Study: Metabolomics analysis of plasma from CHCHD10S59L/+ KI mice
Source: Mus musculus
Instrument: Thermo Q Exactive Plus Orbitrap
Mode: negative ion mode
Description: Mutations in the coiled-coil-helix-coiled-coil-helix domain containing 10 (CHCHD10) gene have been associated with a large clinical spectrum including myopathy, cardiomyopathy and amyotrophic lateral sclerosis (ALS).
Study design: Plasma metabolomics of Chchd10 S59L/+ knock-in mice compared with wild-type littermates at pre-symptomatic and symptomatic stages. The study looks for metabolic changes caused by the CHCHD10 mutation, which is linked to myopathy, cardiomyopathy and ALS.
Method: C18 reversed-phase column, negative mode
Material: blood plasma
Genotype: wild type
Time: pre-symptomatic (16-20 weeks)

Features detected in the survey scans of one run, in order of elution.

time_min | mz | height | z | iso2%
13.61 | 421.227 | 2.9e5 | - | -
13.61 | 171.946 | 2.0e5 | - | -
13.62 | 567.350 | 5.2e5 | 1 | -
13.62 | 84.989 | 3.1e5 | - | -
13.62 | 255.233 | 1.8e5 | - | -
13.62 | 670.395 | 7.7e5 | 1 | 10
13.62 | 806.503 | 2.2e5 | - | -
13.62 | 533.303 | 1.6e5 | - | -
13.63 | 256.156 | 3.4e5 | - | -
13.63 | 612.262 | 1.0e6 | - | -
13.63 | 670.290 | 9.2e5 | - | -
13.63 | 627.280 | 4.8e5 | - | -
13.63 | 531.307 | 4.1e5 | - | -
13.63 | 118.926 | 2.9e5 | - | -
13.63 | 638.369 | 2.1e5 | 1 | -
13.63 | 540.000 | 1.6e5 | - | -
13.63 | 149.027 | 1.5e5 | - | -
13.64 | 532.299 | 4.3e5 | - | -
13.65 | 671.294 | 3.1e5 | - | -
13.65 | 662.330 | 1.7e5 | - | -
13.66 | 738.277 | 5.9e5 | 1 | -
13.66 | 173.925 | 5.4e5 | - | -
13.66 | 539.418 | 4.5e5 | - | -
13.66 | 342.265 | 2.4e5 | - | -
13.66 | 650.368 | 1.9e5 | - | -
13.66 | 666.278 | 1.5e5 | - | -
13.67 | 812.282 | 5.0e5 | - | -
13.67 | 224.129 | 3.1e5 | - | -
13.67 | 590.348 | 6.8e5 | 1 | -
13.67 | 478.294 | 1.6e5 | - | -
13.67 | 611.327 | 1.5e5 | - | -
13.68 | 598.291 | 3.2e5 | - | -
13.68 | 768.468 | 2.0e5 | - | -
13.68 | 351.255 | 1.8e5 | - | -
13.69 | 745.298 | 4.4e5 | - | -
13.69 | 678.312 | 2.7e5 | - | -
13.69 | 431.317 | 2.6e5 | 1 | -
13.69 | 539.368 | 2.3e5 | - | -
13.69 | 664.384 | 1.6e5 | - | -
13.70 | 813.286 | 1.8e5 | - | -
13.70 | 557.327 | 7.2e5 | 1 | -
13.71 | 297.244 | 8.3e5 | 1 | -
13.71 | 344.281 | 3.5e5 | 1 | -
13.71 | 443.302 | 3.4e5 | 1 | -
13.71 | 720.448 | 2.8e5 | - | -
13.71 | 365.231 | 2.0e5 | - | -
13.71 | 429.286 | 2.2e5 | - | -
13.72 | 357.160 | 2.9e5 | 1 | -
13.72 | 115.932 | 2.0e5 | - | -
13.72 | 375.133 | 1.8e5 | - | -
13.72 | 295.189 | 6.9e5 | - | -
13.72 | 227.201 | 6.4e5 | 1 | -
13.72 | 584.357 | 3.4e5 | 1 | -
13.72 | 363.177 | 3.0e5 | - | -
13.72 | 414.136 | 2.8e5 | 1 | -
13.72 | 425.148 | 2.8e5 | - | -
13.72 | 524.408 | 2.6e5 | 1 | -
13.72 | 431.164 | 2.1e5 | - | -
13.72 | 610.354 | 2.0e5 | 1 | 31
13.72 | 493.135 | 1.8e5 | - | -
13.72 | 499.152 | 1.6e5 | - | -
13.73 | 269.188 | 1.5e5 | - | -
13.73 | 365.270 | 1.6e5 | - | -
13.74 | 356.130 | 4.3e5 | - | -
13.74 | 445.297 | 5.2e5 | 1 | -
13.75 | 652.384 | 2.3e5 | - | -
13.76 | 313.239 | 2.7e5 | - | -
13.76 | 435.312 | 7.2e5 | 1 | -
13.76 | 636.389 | 2.2e5 | - | -
13.76 | 503.300 | 1.6e5 | - | -
13.77 | 367.247 | 3.8e5 | 1 | -
13.78 | 100.932 | 2.9e5 | - | -
13.78 | 382.182 | 2.3e5 | - | -
13.78 | 483.381 | 1.9e5 | 1 | -
13.78 | 128.949 | 4.5e5 | - | -
13.78 | 101.923 | 1.5e5 | - | -
13.79 | 114.989 | 1.6e5 | - | -
13.79 | 353.232 | 1.5e5 | - | -
13.79 | 301.218 | 4.5e5 | 1 | -
13.80 | 285.244 | 8.1e5 | 1 | -
13.80 | 313.165 | 2.8e5 | - | -
13.80 | 341.270 | 2.3e5 | - | -
13.80 | 277.218 | 2.9e5 | - | -
13.80 | 668.415 | 1.6e5 | 1 | -
13.81 | 666.400 | 5.5e5 | - | -
13.81 | 634.372 | 3.1e5 | - | -
13.81 | 443.302 | 2.9e5 | 1 | -
13.81 | 437.328 | 1.6e5 | 1 | -
13.81 | 419.302 | 6.0e5 | 1 | -
13.81 | 530.285 | 4.7e5 | 1 | -
13.81 | 455.318 | 3.9e5 | 1 | -
13.81 | 335.260 | 3.7e5 | 1 | -
13.81 | 791.485 | 1.7e5 | 1 | -
13.81 | 437.292 | 1.5e5 | 1 | -
13.82 | 620.358 | 1.7e5 | - | -
13.82 | 676.384 | 1.6e5 | - | -
13.83 | 506.325 | 4.4e5 | 1 | -
13.83 | 652.293 | 2.8e5 | - | -
13.83 | 556.319 | 3.1e5 | - | -
13.84 | 312.255 | 5.1e5 | 1 | -
13.84 | 667.403 | 2.0e5 | - | -
13.84 | 393.269 | 1.6e5 | - | -
13.84 | 100.932 | 2.4e5 | - | -
13.85 | 569.355 | 2.3e5 | - | -
13.85 | 770.310 | 5.3e5 | - | -
13.85 | 671.269 | 1.9e5 | 1 | -
13.85 | 767.244 | 8.3e5 | 1 | 15
13.86 | 638.278 | 3.2e5 | 1 | -
13.86 | 696.305 | 3.1e5 | - | -
13.86 | 838.298 | 2.5e5 | - | -
13.86 | 771.314 | 1.9e5 | - | -
13.88 | 173.926 | 5.1e5 | - | -
13.88 | 764.293 | 2.1e5 | 1 | -
13.88 | 171.102 | 1.7e5 | - | -
13.88 | 650.405 | 8.2e5 | - | -
13.88 | 421.297 | 2.7e5 | 1 | -
13.89 | 487.368 | 1.8e5 | 1 | -
13.89 | 565.384 | 5.9e5 | - | -
13.89 | 651.408 | 2.9e5 | - | -
13.89 | 718.393 | 1.7e5 | - | -
13.90 | 146.997 | 2.0e5 | - | -
13.92 | 326.271 | 4.3e5 | 1 | -
13.92 | 405.302 | 1.6e5 | - | -
13.93 | 529.282 | 7.5e5 | 1 | 8
13.93 | 382.146 | 1.7e5 | - | -
13.93 | 449.328 | 5.3e5 | 1 | -
13.93 | 297.244 | 5.2e5 | 1 | -
13.93 | 830.594 | 1.8e5 | - | -
13.94 | 683.435 | 2.3e5 | - | -
13.95 | 597.359 | 2.5e5 | - | -
13.96 | 682.431 | 6.5e5 | - | -
13.97 | 712.442 | 4.2e5 | 1 | -
13.97 | 740.437 | 3.2e5 | 1 | -
13.97 | 680.416 | 2.0e5 | - | -
13.97 | 429.286 | 1.7e5 | - | -
13.97 | 159.978 | 1.7e5 | - | -
13.98 | 362.942 | 4.3e5 | - | -
13.98 | 119.034 | 2.8e5 | - | -
13.98 | 644.852 | 2.7e5 | - | -
13.98 | 114.989 | 2.1e5 | - | -
13.98 | 339.149 | 2.7e5 | - | -
13.98 | 327.127 | 2.6e5 | - | -
13.98 | 118.924 | 1.8e5 | - | -
13.99 | 61.987 | 9.0e5 | - | -
13.99 | 97.930 | 4.1e5 | - | -
13.99 | 149.027 | 2.6e5 | - | -
13.99 | 407.284 | 2.3e5 | 1 | -
13.99 | 309.206 | 2.3e5 | - | -
13.99 | 421.227 | 1.7e5 | - | -
13.99 | 99.008 | 1.7e5 | - | -
13.99 | 265.148 | 8.7e5 | 1 | -
13.99 | 375.276 | 6.6e5 | 1 | 87
13.99 | 146.960 | 5.7e5 | - | -
13.99 | 221.947 | 5.0e5 | - | -
13.99 | 294.954 | 3.5e5 | 1 | -
13.99 | 317.952 | 2.8e5 | - | -
13.99 | 249.964 | 2.8e5 | - | -
13.99 | 433.336 | 2.7e5 | - | -
13.99 | 370.146 | 2.6e5 | - | -
13.99 | 365.247 | 2.6e5 | 1 | -
13.99 | 114.989 | 2.3e5 | - | -
13.99 | 115.039 | 2.0e5 | - | -
13.99 | 321.205 | 1.6e5 | - | -
13.99 | 134.921 | 1.6e5 | - | -
13.99 | 392.212 | 1.5e5 | - | -
14.00 | 391.289 | 1.0e6 | 1 | -
14.00 | 226.966 | 6.7e5 | - | -
14.00 | 110.975 | 6.6e5 | - | -
14.00 | 325.185 | 6.0e5 | 1 | -
14.00 | 380.190 | 4.8e5 | 1 | -
14.00 | 396.892 | 3.6e5 | - | -
14.00 | 279.128 | 3.4e5 | - | -
14.00 | 256.156 | 3.2e5 | - | -
14.00 | 401.310 | 3.0e5 | 1 | -
14.00 | 307.159 | 2.9e5 | - | -
14.00 | 323.190 | 2.5e5 | - | -
14.00 | 512.416 | 2.4e5 | - | -
14.00 | 724.874 | 2.2e5 | - | -
14.00 | 330.900 | 2.0e5 | - | -
14.00 | 325.170 | 1.8e5 | - | -
14.00 | 417.305 | 1.6e5 | - | -
14.00 | 430.929 | 1.6e5 | - | -
14.00 | 309.175 | 6.1e5 | 1 | -
14.00 | 133.923 | 5.7e5 | 1 | -
14.00 | 440.890 | 4.9e5 | - | -
14.00 | 549.402 | 4.3e5 | 1 | -
14.00 | 184.915 | 3.2e5 | - | -
14.00 | 224.129 | 2.9e5 | - | -
14.00 | 101.923 | 2.8e5 | - | -
14.00 | 75.007 | 2.8e5 | - | -
14.00 | 71.012 | 1.7e5 | - | -
14.01 | 535.386 | 8.4e5 | 1 | -
14.01 | 100.932 | 7.7e5 | - | -
14.01 | 102.956 | 5.8e5 | - | -
14.01 | 145.923 | 4.8e5 | 1 | -
14.01 | 328.904 | 4.3e5 | - | -
14.01 | 417.341 | 4.2e5 | 1 | -
14.01 | 508.877 | 4.2e5 | - | -
14.01 | 327.164 | 3.2e5 | - | -
14.01 | 431.320 | 3.0e5 | 1 | -
